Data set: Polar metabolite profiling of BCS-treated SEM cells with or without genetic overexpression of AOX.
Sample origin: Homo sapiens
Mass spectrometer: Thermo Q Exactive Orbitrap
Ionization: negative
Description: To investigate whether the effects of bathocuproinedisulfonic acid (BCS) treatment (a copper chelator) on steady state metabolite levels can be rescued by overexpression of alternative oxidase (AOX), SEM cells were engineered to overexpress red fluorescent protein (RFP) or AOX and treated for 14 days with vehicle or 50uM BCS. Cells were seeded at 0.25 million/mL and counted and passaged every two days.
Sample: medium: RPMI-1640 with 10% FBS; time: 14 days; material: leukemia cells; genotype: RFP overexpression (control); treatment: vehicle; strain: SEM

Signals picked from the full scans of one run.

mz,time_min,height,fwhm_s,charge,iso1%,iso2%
864.575,1.75,3.7e5,6,-,-,-
913.586,1.75,3.6e5,6,1,47,-
911.570,1.75,3.5e5,6,1,52,-
98.398,1.75,3.5e5,6,-,-,-
749.536,1.75,2.2e5,7,-,-,-
353.216,1.75,1.2e5,3,-,-,-
535.305,1.75,9.2e4,5,-,-,-
719.491,1.75,6.8e4,6,-,-,-
462.257,1.75,6.6e4,3,-,-,-
271.228,1.75,6.2e4,5,-,-,-
626.274,1.77,5.5e5,6,1,34,-
393.769,1.77,4.4e5,6,2,76,-
473.283,1.77,1.8e5,6,-,-,-
183.012,1.77,7.7e5,10,-,-,-
863.571,1.77,7.3e5,9,-,-,-
861.556,1.77,6.4e5,7,1,50,-
434.309,1.77,5.1e5,7,-,-,-
328.286,1.77,4.9e5,4,-,-,-
761.521,1.77,4.4e5,7,-,-,-
282.280,1.77,4.3e5,5,-,-,-
839.571,1.77,3.4e5,7,1,44,-
857.525,1.77,3.3e5,7,1,42,-
768.554,1.77,2.8e5,6,-,-,-
776.561,1.77,2.8e5,9,-,-,-
285.263,1.77,2.5e5,3,-,-,-
774.542,1.77,2.5e5,7,-,-,-
87.619,1.77,2.2e5,7,-,-,-
814.564,1.77,2.1e5,7,-,-,-
859.538,1.77,1.5e5,6,-,-,-
337.185,1.77,1.0e5,4,-,-,-
344.979,1.77,9.1e4,3,-,-,-
312.291,1.79,1.1e6,6,1,22,-
284.259,1.80,1.2e6,7,-,-,-
764.529,1.80,1.1e6,6,1,34,-
735.175,1.80,1.1e6,9,1,46,-
750.550,1.80,1.1e6,16,1,50,-
742.543,1.80,7.0e5,13,1,55,-
722.516,1.80,6.9e5,12,-,-,-
749.194,1.80,6.7e5,9,-,-,-
748.532,1.80,6.0e5,13,-,-,-
323.168,1.80,5.3e5,9,-,-,-
265.148,1.80,3.9e5,7,-,-,-
536.503,1.80,2.6e5,4,-,-,-
298.943,1.80,2.6e5,4,-,-,-
746.515,1.80,2.2e5,6,-,-,-
269.249,1.82,4.5e5,6,-,-,-
154.996,1.82,3.5e5,12,-,-,-
844.577,1.82,3.5e5,18,-,-,-
288.015,1.82,2.8e5,7,-,-,-
325.148,1.82,2.7e5,9,-,-,-
309.153,1.84,5.3e5,9,-,-,-
283.137,1.84,3.5e5,7,-,-,-
261.996,1.84,2.5e5,9,-,-,-
325.152,1.84,1.8e5,7,-,-,-
870.593,1.84,7.9e5,18,1,80,-
721.160,1.84,7.6e5,9,-,-,-
228.023,1.84,6.6e5,8,-,-,-
849.612,1.84,5.4e5,33,-,-,-
290.990,1.84,5.4e5,6,-,-,-
150.014,1.84,4.6e5,10,-,-,-
154.984,1.84,3.6e5,6,-,-,-
341.061,1.84,2.8e5,8,-,-,-
106.995,1.84,2.8e5,6,-,-,-
230.995,1.84,2.6e5,4,-,-,-
305.019,1.86,6.8e5,10,-,-,-
289.023,1.86,3.7e5,7,-,-,-
289.980,1.86,2.4e5,6,-,-,-
259.984,1.87,1.1e6,9,-,-,-
447.135,1.87,9.8e5,7,-,-,-
151.981,1.87,9.1e5,9,-,-,-
257.990,1.87,9.0e5,6,-,-,-
818.560,1.87,8.9e5,10,1,37,-
423.223,1.87,8.7e5,3,-,-,-
798.253,1.87,7.9e5,9,-,-,-
868.576,1.87,7.7e5,13,-,-,-
105.751,1.87,7.5e5,10,-,-,-
744.557,1.87,7.4e5,33,-,-,-
94.753,1.87,7.3e5,9,-,-,-
420.033,1.87,6.9e5,10,-,-,-
185.969,1.87,6.5e5,10,-,-,-
241.217,1.87,6.3e5,9,-,-,-
410.978,1.87,6.1e5,9,-,-,-
337.012,1.87,5.7e5,7,-,-,-
506.978,1.87,5.3e5,7,-,-,-
878.978,1.87,5.0e5,6,-,-,-
122.991,1.87,4.9e5,10,-,-,-
108.003,1.87,4.8e5,7,-,-,-
822.582,1.87,4.7e5,18,-,-,-
815.032,1.87,4.6e5,7,-,-,-
94.226,1.87,4.5e5,6,-,-,-
832.987,1.87,4.5e5,7,-,-,-
210.041,1.87,4.2e5,12,-,-,-
94.113,1.87,4.1e5,7,-,-,-
295.137,1.87,3.7e5,9,-,-,-
363.978,1.87,3.3e5,10,-,-,-
872.608,1.87,3.2e5,13,-,-,-
228.205,1.87,3.2e5,7,-,-,-
843.564,1.87,3.1e5,6,-,-,-
225.010,1.87,2.5e5,10,-,-,-
485.992,1.87,2.4e5,13,-,-,-
327.163,1.87,2.2e5,10,-,-,-
94.995,1.87,2.1e5,6,-,-,-
382.999,1.89,5.9e5,11,-,-,-
316.011,1.89,2.0e5,9,-,-,-
275.979,1.89,1.2e6,8,-,-,-
792.544,1.89,1.2e6,15,1,41,-
848.608,1.89,1.1e6,31,-,-,-
375.249,1.89,9.2e5,10,-,-,-
244.008,1.89,9.1e5,10,-,-,-
212.002,1.89,7.5e5,12,-,-,-
336.021,1.89,7.2e5,10,-,-,-
366.982,1.89,6.8e5,9,-,-,-
123.999,1.89,5.5e5,10,-,-,-
168.966,1.89,5.4e5,10,-,-,-
239.129,1.89,5.4e5,6,-,-,-
794.556,1.89,5.0e5,13,-,-,-
842.561,1.89,4.8e5,13,-,-,-
233.155,1.89,4.7e5,15,-,-,-
179.017,1.89,4.1e5,12,-,-,-
869.581,1.89,4.1e5,7,-,-,-
213.186,1.89,3.8e5,10,-,-,-
279.160,1.89,2.6e5,10,-,-,-
318.998,1.91,6.3e5,9,-,-,-
277.181,1.91,1.6e5,9,-,-,-
821.578,1.92,1.1e6,24,-,-,-
239.060,1.92,6.7e5,10,-,-,-
205.160,1.92,4.1e5,13,-,-,-
310.174,1.92,4.0e5,7,-,-,-
457.975,1.92,2.6e5,10,-,-,-
275.006,1.92,1.8e5,9,-,-,-
394.965,1.94,1.0e6,3,-,-,-
426.989,1.94,3.9e5,4,-,-,-
349.978,1.94,8.7e5,9,-,-,-
393.022,1.94,8.4e5,9,1,23,-
458.970,1.94,5.9e5,8,1,24,-
332.974,1.94,4.7e5,3,-,-,-
193.008,1.94,4.7e5,12,-,-,-
223.028,1.94,4.5e5,9,-,-,-
639.901,1.94,4.1e5,10,-,-,-
354.102,1.94,3.6e5,6,-,-,-
236.484,1.94,3.5e5,6,-,-,-
271.228,1.94,2.3e5,7,-,-,-
806.595,1.94,2.0e5,10,-,-,-
223.134,1.94,2.0e5,10,-,-,-
716.527,1.94,1.9e5,12,-,-,-
743.545,1.94,1.9e5,16,-,-,-
616.474,1.94,1.9e5,12,-,-,-
469.365,1.94,1.6e5,4,-,-,-
336.327,1.94,1.4e5,31,-,-,-
255.160,1.94,1.4e5,10,-,-,-
277.145,1.94,1.3e5,23,-,-,-
170.995,1.94,1.3e5,6,-,-,-
267.160,1.94,1.2e5,10,-,-,-
257.239,1.94,9.3e4,6,-,-,-
243.196,1.94,8.9e4,3,-,-,-
269.139,1.96,5.7e5,6,-,-,-
503.972,1.96,3.1e5,10,-,-,-
575.995,1.96,2.5e5,9,-,-,-
763.566,1.97,1.2e6,15,-,-,-
251.483,1.97,6.5e5,9,-,-,-
258.008,1.97,5.5e5,6,-,-,-
249.150,1.97,2.9e5,11,-,-,-
216.124,1.97,2.8e5,7,-,-,-
528.273,1.97,2.8e5,7,-,-,-
76.970,1.97,2.1e5,51,-,-,-
211.134,1.97,2.1e5,12,-,-,-
171.066,1.97,2.0e5,90,-,-,-
402.021,1.97,1.8e5,3,-,-,-
356.118,1.97,1.7e5,4,-,-,-
247.170,1.97,1.3e5,4,-,-,-
894.591,1.97,1.2e5,10,-,-,-
416.946,1.97,1.0e5,3,-,-,-
307.155,1.97,1.0e5,8,-,-,-
299.045,1.97,8.2e4,6,-,-,-
335.223,1.97,7.3e4,6,-,-,-
550.962,1.98,1.1e6,10,-,-,-
499.100,1.98,2.6e5,7,1,25,-
764.569,1.99,4.7e5,12,-,-,-
551.957,1.99,3.8e5,10,-,-,-
745.562,1.99,2.7e5,27,-,-,-
748.534,1.99,1.3e5,18,-,-,-
854.598,1.99,8.0e4,10,-,-,-
295.155,1.99,7.2e4,6,-,-,-
257.212,1.99,6.7e4,6,-,-,-
186.158,1.99,6.6e4,6,-,-,-
646.987,1.99,6.3e4,4,-,-,-
381.950,1.99,6.3e4,6,-,-,-
477.080,2.01,8.6e4,7,-,-,-
185.155,2.01,5.3e5,13,-,-,-
860.616,2.01,3.6e5,12,-,-,-
172.142,2.01,3.4e5,13,-,-,-
213.150,2.01,2.7e5,12,-,-,-
253.145,2.01,2.6e5,7,-,-,-
270.171,2.01,1.4e5,7,-,-,-
187.134,2.01,1.3e5,15,-,-,-
209.155,2.01,1.3e5,10,-,-,-
515.991,2.01,1.1e5,6,-,-,-
850.615,2.01,1.0e5,22,-,-,-
333.986,2.01,9.4e4,6,-,-,-
227.129,2.01,9.1e4,21,-,-,-
